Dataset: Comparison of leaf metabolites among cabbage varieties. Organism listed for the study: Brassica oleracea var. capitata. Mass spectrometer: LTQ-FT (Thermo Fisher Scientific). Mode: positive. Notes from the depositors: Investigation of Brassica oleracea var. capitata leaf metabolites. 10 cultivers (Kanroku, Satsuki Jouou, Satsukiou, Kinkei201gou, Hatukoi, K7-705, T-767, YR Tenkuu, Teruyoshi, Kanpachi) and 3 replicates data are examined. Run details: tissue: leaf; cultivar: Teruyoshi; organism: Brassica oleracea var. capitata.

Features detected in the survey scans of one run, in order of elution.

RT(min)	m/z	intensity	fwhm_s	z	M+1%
37.56	518.324	3.2e5	11	1	19
37.65	378.031	9.3e4	1301	-	-
37.68	235.180	4.3e5	38	-	-
37.82	380.032	1.8e5	28	-	-
37.82	609.291	5.3e4	1302	-	-
37.85	811.919	3.8e4	151	-	-
37.88	469.353	6.9e4	128	-	-
37.88	266.232	4.5e4	66	-	-
37.95	236.184	7.9e4	10	-	-
37.98	381.035	3.9e4	14	-	-
38.12	236.184	9.8e4	38	-	-
38.31	1103.702	4.4e4	773	-	-
38.51	235.180	4.5e5	22	1	20
38.75	541.281	4.3e4	98	-	-
38.88	380.032	1.8e5	54	-	-
38.88	478.292	8.0e4	12	1	43
38.91	378.035	5.8e5	1458	-	-
38.91	469.353	6.9e4	101	-	-
38.98	380.032	1.9e5	14	-	-
39.01	1120.728	4.8e4	643	-	-
39.05	235.180	4.5e5	32	-	-
39.11	266.232	4.1e4	22	-	-
39.21	236.184	1.0e5	36	-	-
39.28	520.339	1.3e5	12	1	29
39.31	235.180	4.6e5	18	-	-
39.31	376.042	5.5e4	27	-	-
39.44	235.180	4.4e5	8	1	23
39.51	478.292	9.1e4	10	1	38
39.57	235.180	4.5e5	8	-	-
39.70	551.351	3.9e4	51	-	-
39.79	235.180	4.6e5	12	-	-
39.79	376.043	5.3e4	10	-	-
39.95	520.339	2.5e5	13	1	27
39.95	381.035	3.9e4	43	-	-
40.04	235.180	4.8e5	15	-	-
40.04	540.612	1.2e5	523	-	-
40.04	376.043	5.5e4	9	-	-
40.20	235.180	4.8e5	22	-	-
40.29	235.183	7.5e4	7	-	-
40.32	378.040	5.6e4	20	-	-
40.42	415.208	8.9e4	16	-	-
40.50	432.225	4.5e4	14	1	16
40.50	432.244	4.1e4	14	-	-
40.53	415.211	5.2e5	10	1	17
40.53	432.238	5.0e5	12	1	25
40.53	235.180	5.0e5	14	1	22
40.53	846.443	1.5e5	10	1	47
40.53	532.290	1.5e5	15	1	40
40.53	790.242	1.3e5	14	1	38
40.53	1023.485	1.0e5	12	1	58
40.53	338.341	6.2e4	44	-	-
40.53	376.042	5.9e4	27	-	-
40.53	649.385	5.6e4	12	1	47
40.53	381.035	3.8e4	17	-	-
40.59	469.353	5.7e4	40	-	-
40.67	284.331	7.6e4	9	1	28
40.67	551.351	3.9e4	14	-	-
40.80	266.232	3.8e4	13	-	-
40.86	236.184	9.8e4	13	-	-
41.04	778.538	2.1e5	162	1	49
41.04	376.042	6.4e4	30	-	-
41.17	469.353	5.6e4	111	-	-
41.20	380.032	1.9e5	125	1	20
41.20	540.612	1.2e5	440	-	-
41.20	236.184	1.1e5	31	-	-
41.26	338.341	8.8e4	86	1	26
41.29	454.292	1.7e5	13	1	32
41.29	609.291	4.7e4	50	-	-
41.32	235.180	5.0e5	50	-	-
41.32	380.032	1.9e5	15	1	20
41.38	381.035	3.9e4	9	-	-
41.63	235.180	4.9e5	20	1	21
41.63	380.032	1.8e5	18	1	21
41.69	609.291	4.5e4	26	-	-
41.84	496.339	2.2e5	13	1	28
42.02	236.184	1.1e5	33	-	-
42.05	380.032	1.9e5	18	1	19
42.05	338.341	7.7e4	24	-	-
42.21	380.032	1.9e5	13	-	-
42.24	540.946	9.9e4	636	-	-
42.34	338.341	6.8e4	49	1	34
42.37	480.308	4.9e4	13	-	-
42.46	236.184	1.2e5	39	-	-
42.46	609.291	4.5e4	34	-	-
42.49	380.032	1.8e5	19	-	-
42.65	235.180	5.2e5	51	-	-
42.80	380.032	1.9e5	30	1	21
42.87	469.353	4.5e4	30	-	-
42.90	236.184	1.0e5	11	-	-
42.90	609.291	4.7e4	59	-	-
42.93	522.355	6.3e4	17	1	24
43.06	235.180	5.0e5	8	1	25
43.29	235.180	5.1e5	14	-	-
43.48	235.180	4.9e5	10	1	22
43.48	469.353	4.9e4	146	-	-
43.58	381.035	3.9e4	45	-	-
43.62	235.180	5.4e5	34	-	-
43.72	380.032	2.0e5	81	-	-
44.11	381.035	4.0e4	20	1	16
44.14	235.180	5.1e5	14	1	2
44.34	609.291	4.5e4	36	1	32
44.51	376.043	6.2e4	41	-	-
44.60	235.180	5.4e5	33	-	-
44.67	381.035	4.1e4	25	-	-
44.73	236.184	1.1e5	14	-	-
44.83	378.035	6.7e5	351	-	-
44.83	954.615	1.1e5	63	1	58
44.83	613.482	1.1e5	65	-	-
44.93	380.032	1.9e5	8	-	-
44.93	609.291	3.9e4	20	-	-
44.96	378.035	6.6e5	14	-	-
44.96	376.043	6.4e4	12	1	18
45.06	235.180	5.5e5	28	1	19
45.20	236.184	1.2e5	77	-	-
45.39	235.180	5.7e5	14	-	-
45.39	376.043	6.2e4	16	-	-
45.52	236.184	1.1e5	12	-	-
45.59	716.567	1.3e5	70	1	43
45.59	381.035	3.9e4	25	-	-
45.72	378.035	6.8e5	39	-	-
45.72	235.180	5.4e5	12	1	25
45.75	380.032	2.0e5	49	-	-
45.88	378.035	6.8e5	8	-	-
45.91	380.032	2.1e5	32	1	19
46.11	378.035	7.0e5	19	-	-
46.26	235.180	5.5e5	38	-	-
46.26	376.043	7.4e4	19	1	12
46.26	756.554	6.4e4	145	-	-
46.41	380.032	2.1e5	17	-	-
46.41	377.041	1.3e5	480	-	-
46.44	235.180	5.6e5	19	1	23
46.60	378.035	7.0e5	17	-	-
46.60	236.184	1.1e5	11	-	-
46.63	381.035	4.1e4	28	-	-
46.76	380.032	2.2e5	24	1	20
46.79	378.035	7.0e5	11	-	-
46.82	235.180	5.8e5	17	-	-
46.97	376.043	7.4e4	62	-	-
47.00	381.035	4.1e4	40	-	-
47.13	378.035	7.2e5	24	-	-
47.13	235.180	5.7e5	25	-	-
47.13	380.032	2.1e5	31	-	-
47.28	378.035	6.8e5	15	-	-
47.28	236.184	1.3e5	35	-	-
47.58	377.041	1.4e5	33	-	-
47.58	554.176	6.3e4	283	1	36
47.70	235.180	5.8e5	18	-	-
47.79	380.032	2.2e5	22	1	18
47.91	714.507	4.2e4	76	1	50
48.03	376.034	1.3e5	2041	-	-
48.12	378.035	7.3e5	52	1	15
48.18	1123.715	5.1e4	72	-	-
48.24	235.180	5.8e5	14	1	21
48.42	236.184	1.1e5	7	-	-
48.45	381.035	4.6e4	25	-	-
48.57	378.035	7.4e5	41	-	-
48.57	716.567	4.8e5	57	1	35
48.60	236.184	1.3e5	7	-	-
48.69	716.535	5.1e4	57	-	-
48.78	236.184	1.3e5	84	-	-
48.90	377.041	1.5e5	105	-	-
48.95	380.032	2.1e5	37	1	20
49.04	235.180	6.0e5	30	-	-
49.16	236.184	1.4e5	37	-	-
49.22	1123.716	4.4e4	10	-	-
49.24	380.032	2.2e5	16	1	21
49.48	378.035	7.5e5	11	-	-
49.48	380.032	2.2e5	12	1	20
49.48	403.232	9.3e4	7	-	-
49.51	1123.715	5.1e4	16	-	-
49.57	236.184	1.1e5	10	-	-
49.62	381.035	4.6e4	24	1	19
49.68	378.035	7.6e5	17	-	-
49.71	380.032	2.3e5	21	-	-
49.79	236.184	1.4e5	38	-	-
49.88	764.531	2.1e5	29	1	54
49.88	769.486	5.5e4	33	-	-
49.91	747.505	4.9e4	28	1	41
49.94	585.451	1.2e5	28	1	40
50.05	378.035	7.5e5	21	1	14
50.05	235.180	6.2e5	52	-	-
50.05	382.029	3.9e4	66	-	-
50.23	780.554	2.3e5	86	1	47
50.31	236.184	1.1e5	11	-	-
50.37	378.035	7.8e5	20	-	-
50.37	236.184	1.4e5	40	-	-
50.37	308.000	3.8e4	23	1	20
50.46	1340.837	3.8e4	34	1	83
50.49	380.032	2.2e5	9	-	-
50.49	1124.722	3.8e4	11	-	-
50.52	732.562	1.0e6	32	1	40
50.52	377.041	1.5e5	59	-	-
50.52	628.194	7.7e4	382	-	-
50.55	1464.121	3.9e4	23	1	98
50.58	732.529	1.2e5	29	1	36
50.61	1105.668	5.9e4	308	-	-
50.61	1083.688	4.3e4	210	-	-
50.67	235.180	6.5e5	58	1	20
50.67	380.032	2.3e5	9	1	19
50.73	236.184	1.4e5	18	-	-
